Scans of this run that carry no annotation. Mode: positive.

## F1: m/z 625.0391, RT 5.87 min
622.0286;1000,
623.0328;194,
540.0054;117,
477.9921;47,
558.0171;41,
393.9705;23,
475.9942;23,
455.9882;21,
413.9792;20

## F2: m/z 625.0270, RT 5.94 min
622.0288;1000,
623.0307;188,
540.0059;132,
477.9887;44,
475.9948;32,
455.9881;31,
558.0158;29,
393.9722;21

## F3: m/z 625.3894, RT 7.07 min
622.0291;1000,
623.0318;256,
540.0067;122,
477.9922;47,
558.0173;46,
625.3926;41,
475.9948;38,
541.0117;29,
413.9768;29,
393.9732;27,
331.9545;23,
455.9842;21

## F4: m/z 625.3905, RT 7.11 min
622.0291;1000,
623.0327;266,
540.0062;143,
477.9906;57,
558.0164;43,
455.9883;37,
475.9947;36,
393.9694;33,
541.0096;28,
415.9733;26,
331.9543;24,
413.9755;23,
625.3948;23

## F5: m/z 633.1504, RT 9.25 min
633.1490;1000,
357.0681;49,
301.0611;37,
287.0114;30,
223.0635;25,
285.0124;25,
225.0657;23,
73.0461;23,
283.0450;23,
355.0709;20,
224.0648;17,
361.0226;16,
373.1017;14,
299.0846;13

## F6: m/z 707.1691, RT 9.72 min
707.1672;1000,
356.0712;40,
357.0666;35,
355.0712;30,
223.0663;26,
299.0626;22,
287.0071;21,
373.0996;17,
361.0331;16,
300.0699;15,
301.0591;15,
225.0530;12,
147.0670;11,
73.0475;11,
359.0428;11,
284.8139;11,
285.0092;10,
149.0437;10,
430.0840;10,
343.0179;9,
358.0684;9,
298.0783;8

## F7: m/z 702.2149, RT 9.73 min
355.0709;1000,
299.0621;534,
359.0293;469,
223.0618;437,
356.0707;281,
341.0157;278,
429.0899;253,
371.1021;235,
281.0498;216,
357.0720;185,
266.9975;177,
224.0636;162,
285.0109;157,
360.0268;145,
297.0827;133,
149.0458;120,
225.0474;116,
300.0591;100,
445.1244;100,
361.0349;96,
430.0866;95,
372.1028;91

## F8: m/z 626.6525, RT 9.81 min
623.0316;1000,
624.0352;894,
541.0050;178,
540.0065;101,
542.0065;89,
190.9011;75,
477.9937;67,
625.0411;63,
184.8885;56,
559.0281;41,
478.9989;40,
413.9721;39,
393.9698;39,
456.9950;35,
349.9613;35,
351.9590;34,
622.0280;34

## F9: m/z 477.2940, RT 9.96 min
253.0432;1000,
309.1040;795,
365.1689;439,
254.0453;142,
366.1691;127,
147.1169;112,
121.0141;93,
310.1076;91,
271.0556;89,
251.0478;73,
327.1166;69,
307.1108;68,
363.1783;56,
383.1758;49,
461.2650;48,
177.0125;45,
171.0118;42,
421.2302;41,
462.2667;41

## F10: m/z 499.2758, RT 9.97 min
499.2741;1000,
284.8130;127,
184.8908;95,
121.0146;81,
171.0112;79,
137.0108;67,
441.2112;59,
497.3885;55

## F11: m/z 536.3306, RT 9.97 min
365.1676;1000,
282.2797;879,
309.1057;861,
253.0430;718,
499.2760;228,
421.2313;207,
366.1744;181,
310.1085;140,
299.3050;126,
283.2848;108,
281.2949;100,
327.1185;67,
254.0465;58,
383.1776;53,
147.1155;39,
336.8047;37,
422.2366;35,
367.1721;34,
318.7934;33,
500.2795;33,
271.0540;32,
477.2944;31

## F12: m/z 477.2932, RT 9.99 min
253.0438;1000,
309.1078;529,
365.1674;401,
310.1101;172,
271.0559;142,
307.1125;129,
147.1166;115,
254.0480;110,
366.1745;96,
137.0070;82,
80.9487;80,
251.0473;68,
91.0559;66,
171.0144;42,
177.0107;42,
153.0009;38

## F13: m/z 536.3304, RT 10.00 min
282.2812;1000,
365.1679;551,
253.0429;533,
309.1056;520,
283.2816;290,
299.3067;255,
366.1719;230,
281.2942;191,
421.2311;103,
499.2776;94,
310.1089;77,
453.7805;59,
336.8056;52,
381.8016;44,
91.0547;43,
147.1197;42,
254.0455;40,
318.7932;37,
300.3083;37,
271.0525;35,
489.8035;33,
256.2661;33

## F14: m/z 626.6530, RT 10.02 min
623.0310;1000,
624.0314;749,
541.0094;142,
559.0270;94,
190.9009;92,
540.0063;83,
477.9842;71,
625.0454;70,
394.9740;69,
415.9690;56,
542.0059;56,
288.9305;51,
560.0128;47,
455.9818;46,
349.9617;41,
476.9927;39,
478.9780;38,
622.0345;38,
287.9513;33,
395.9762;32,
331.9579;31,
622.9659;31

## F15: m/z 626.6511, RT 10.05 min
623.0316;1000,
624.0331;623,
190.9014;148,
559.0230;143,
541.0121;100,
625.0386;96,
542.0118;78,
478.9913;60,
476.9993;53,
622.0311;53,
284.8163;52,
478.0025;50,
395.9739;49,
413.9886;48,
332.9583;46,
540.0020;44,
560.0422;40,
456.9842;40,
373.9757;30,
311.9435;27

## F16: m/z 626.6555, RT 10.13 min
623.0330;1000,
624.0349;705,
541.0113;130,
625.0417;95,
542.0219;65,
559.0200;60,
477.9878;50,
289.9461;47,
456.9941;46,
479.0029;41,
622.0294;35,
393.9681;31,
413.9767;30,
351.9593;27,
333.9366;26,
395.9742;25,
269.9367;23,
623.8256;22,
324.2948;22,
455.9919;22,
291.9399;21

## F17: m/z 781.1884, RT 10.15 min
781.1897;1000,
357.0685;109,
355.0717;83,
359.0270;42,
301.0668;41,
356.0734;31,
430.0966;31,
371.0970;30,
267.0013;23,
372.0968;22,
361.0283;22,
373.1078;21,
224.0628;21,
429.0855;20,
300.0654;20,
297.0821;19,
342.7712;18,
281.0474;17,
299.0591;17,
286.0083;16,
226.0605;16,
341.0240;16

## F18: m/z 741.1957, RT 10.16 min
299.0613;1000,
281.0526;687,
359.0319;430,
149.0451;416,
415.0358;356,
167.0567;315,
355.0724;311,
300.0629;282,
341.0159;273,
225.0437;267,
239.0949;226,
344.9752;211,
282.0512;195,
147.0653;165,
221.0848;164,
342.0204;153,
360.0292;151,
301.0611;133,
429.0903;130,
326.9677;124,
416.0326;124,
503.1081;120

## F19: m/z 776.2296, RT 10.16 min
355.0699;1000,
299.0635;320,
371.0993;315,
357.0703;309,
356.0717;305,
359.0296;274,
223.0651;259,
285.0102;215,
372.1011;189,
281.0533;169,
225.0430;156,
429.0905;140,
430.0885;116,
341.0177;107,
431.0919;106,
445.1160;98,
342.0240;98,
267.0008;87,
167.0556;86,
361.0240;86,
149.0461;82,
297.0844;81

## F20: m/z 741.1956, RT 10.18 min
299.0621;1000,
281.0511;563,
359.0266;375,
167.0562;308,
149.0443;303,
415.0349;278,
239.0957;251,
341.0186;248,
355.0694;234,
300.0630;233,
221.0843;194,
225.0421;184,
147.0648;171,
360.0279;151,
344.9797;147,
285.0099;133,
429.0935;130,
417.0357;115,
301.0623;105,
283.0487;99,
282.0547;98,
326.9702;98

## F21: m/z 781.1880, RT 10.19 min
781.1879;1000,
357.0686;94,
356.0726;87,
355.0757;78,
299.0631;66,
373.1017;40,
223.0618;38,
282.0556;37,
371.1087;37,
359.0260;34,
341.0199;31,
149.0474;31,
284.8122;29,
361.0232;29,
431.0878;27,
285.0095;25,
358.0779;25,
287.0067;25,
266.9972;22,
374.1050;22,
117.9601;21,
151.0451;19

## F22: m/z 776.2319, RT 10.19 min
355.0699;1000,
299.0621;397,
223.0660;336,
359.0293;297,
356.0722;292,
281.0484;242,
341.0171;241,
371.1017;235,
285.0136;207,
429.0874;200,
357.0668;179,
372.1062;166,
300.0576;147,
297.0798;129,
224.0637;114,
360.0289;113,
373.0999;110,
266.9972;103,
282.0555;98,
358.0684;89,
225.0428;86,
73.0457;71

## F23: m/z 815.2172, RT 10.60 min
355.0720;1000,
299.0623;391,
239.0930;261,
356.0698;255,
281.0510;252,
359.0273;206,
221.0862;200,
357.0682;199,
149.0448;189,
167.0566;141,
415.0337;128,
225.0442;125,
300.0617;114,
147.0659;103,
344.9767;102,
285.0101;97,
429.0896;80,
73.0452;69,
341.0167;66,
416.0322;65,
360.0278;61,
345.9789;60

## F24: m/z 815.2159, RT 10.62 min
355.0695;1000,
299.0623;555,
356.0705;372,
239.0970;365,
281.0535;227,
221.0844;222,
285.0098;218,
357.0667;202,
415.0360;175,
149.0453;171,
225.0425;156,
359.0282;151,
167.0552;115,
266.9996;100,
240.0939;100,
286.0127;92,
341.0196;90,
301.0559;84,
360.0290;83,
147.0653;77,
73.0457;76,
400.9847;67

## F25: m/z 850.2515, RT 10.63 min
355.0713;1000,
359.0290;289,
356.0705;261,
299.0623;258,
371.1013;244,
429.0898;220,
357.0692;210,
223.0619;185,
285.0108;180,
281.0506;136,
341.0189;131,
445.1199;116,
372.1030;106,
373.0961;78,
360.0255;75,
297.0858;72,
430.0909;68,
267.0002;60,
225.0486;57,
431.0852;57,
300.0647;49,
415.0376;48

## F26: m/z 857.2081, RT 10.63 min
855.2068;1000,
857.2071;776,
358.0667;80,
356.0764;71,
359.0340;71,
355.0730;57,
223.0651;53,
357.0685;52,
301.0621;45

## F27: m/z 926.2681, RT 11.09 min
355.0705;1000,
371.1013;438,
429.0874;392,
356.0721;362,
359.0292;353,
299.0620;294,
223.0638;236,
341.0192;210,
357.0700;209,
372.1020;167,
281.0515;159,
285.0099;158,
430.0878;156,
360.0286;113,
445.1206;108,
225.0443;107,
431.0865;104,
373.0941;99,
923.0153;96,
297.0841;87,
300.0626;71,
358.0692;70

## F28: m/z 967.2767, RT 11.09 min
355.0719;1000,
429.0941;571,
371.1032;422,
359.0300;386,
356.0699;385,
299.0612;305,
285.0105;261,
430.0871;254,
239.0938;253,
341.0188;251,
281.0517;229,
431.0899;202,
372.1047;200,
360.0312;198,
223.0652;184,
225.0446;167,
149.0446;156,
445.1204;139,
415.0376;130,
300.0671;93,
221.0890;90,
295.0977;84

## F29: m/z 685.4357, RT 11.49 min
685.4364;1000

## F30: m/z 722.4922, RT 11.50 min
685.4343;1000,
551.3286;473,
607.3913;466,
495.2680;389,
686.4414;250,
663.4537;241,
552.3356;197,
608.3962;173,
496.2738;114,
664.4577;109,
439.2092;96,
609.4007;37,
440.2110;35,
497.2750;28,
665.4544;27,
687.4512;27,
553.3351;20

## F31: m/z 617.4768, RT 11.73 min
559.5176;1000,
540.0070;506,
560.5211;352,
558.0194;178,
477.9889;130,
615.5792;116,
475.9919;109,
393.9721;106,
455.9889;102,
413.9794;70,
289.9436;62,
561.5231;58,
351.9608;54,
115.9646;49,
391.9760;47,
457.9873;41,
353.9522;38,
331.9564;34,
415.9783;33,
269.9372;33,
186.9624;28,
602.0181;27

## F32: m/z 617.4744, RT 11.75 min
559.5170;1000,
540.0081;431,
560.5206;369,
558.0156;173,
477.9901;149,
475.9937;147,
455.9883;115,
393.9702;105,
415.9727;85,
615.5777;71,
413.9776;68,
561.5270;65,
331.9544;58,
351.9594;51,
373.9628;46,
274.9337;32,
395.9664;29,
267.9448;29,
457.9886;28,
269.9358;24,
560.4559;23,
478.9852;22

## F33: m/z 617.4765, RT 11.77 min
559.5184;1000,
540.0053;555,
560.5220;501,
558.0163;321,
477.9883;250,
393.9698;219,
455.9896;179,
475.9955;174,
415.9691;147,
615.5842;133,
413.9785;126,
351.9596;84,
561.5259;81,
331.9540;76,
457.9879;73,
395.9704;70,
411.9784;56,
541.0056;53,
287.9494;49,
269.9343;48,
352.9454;47,
373.9683;47

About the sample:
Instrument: maXis
Run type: blank
Method: C18 positive ESI maXis
Project: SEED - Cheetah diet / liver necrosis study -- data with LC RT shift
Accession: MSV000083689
